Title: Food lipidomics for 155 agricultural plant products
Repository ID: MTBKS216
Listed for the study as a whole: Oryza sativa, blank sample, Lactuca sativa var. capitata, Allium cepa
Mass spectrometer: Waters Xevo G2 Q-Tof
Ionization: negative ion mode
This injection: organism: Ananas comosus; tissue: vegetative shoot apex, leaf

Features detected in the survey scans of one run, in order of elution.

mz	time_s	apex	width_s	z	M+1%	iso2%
221.844	4	1.1e3	3	-	-	-
195.810	7	1.0e3	4	-	-	-
176.844	9	1.2e3	4	-	-	-
180.840	14	1.7e3	11	-	-	-
404.105	14	2.3e3	4	-	-	-
176.845	14	1.9e3	32	-	-	-
215.034	14	1.2e3	4	-	-	-
341.110	14	1.3e4	6	-	-	-
1320.593	14	5.5e3	4	-	-	-
1417.628	14	3.0e3	4	-	-	-
989.496	14	2.8e3	5	-	-	-
943.490	14	2.8e3	5	1	59	14
1087.534	14	2.5e3	5	1	63	21
1274.584	14	1.6e3	8	-	-	-
631.297	14	1.4e3	5	-	-	-
323.096	14	1.3e3	8	-	-	-
142.999	15	1.3e4	7	-	-	-
861.246	15	9.6e3	7	1	47	15
819.236	15	8.8e3	4	-	-	-
112.987	15	6.9e3	7	-	-	-
179.055	15	6.2e3	5	-	-	-
113.025	15	5.2e3	5	-	-	-
781.438	15	4.5e3	10	-	-	-
101.024	15	2.9e3	5	-	-	-
158.977	15	2.4e3	6	-	-	-
1073.521	15	1.7e3	10	-	-	-
145.014	15	1.6e3	4	-	-	-
161.047	15	1.2e3	10	-	-	-
111.007	15	1.0e3	7	-	-	-
415.104	17	2.5e4	8	1	23	-
173.009	17	1.7e4	6	-	-	-
429.119	17	3.8e3	8	-	-	-
129.020	17	1.9e3	8	-	-	-
175.025	17	1.9e3	5	-	-	-
191.058	17	1.8e3	4	-	-	-
131.033	17	1.5e3	7	-	-	-
161.043	17	1.3e3	8	-	-	-
100.934	17	1.3e3	8	-	-	-
387.115	17	1.1e3	6	-	-	-
329.068	20	4.7e3	6	-	-	-
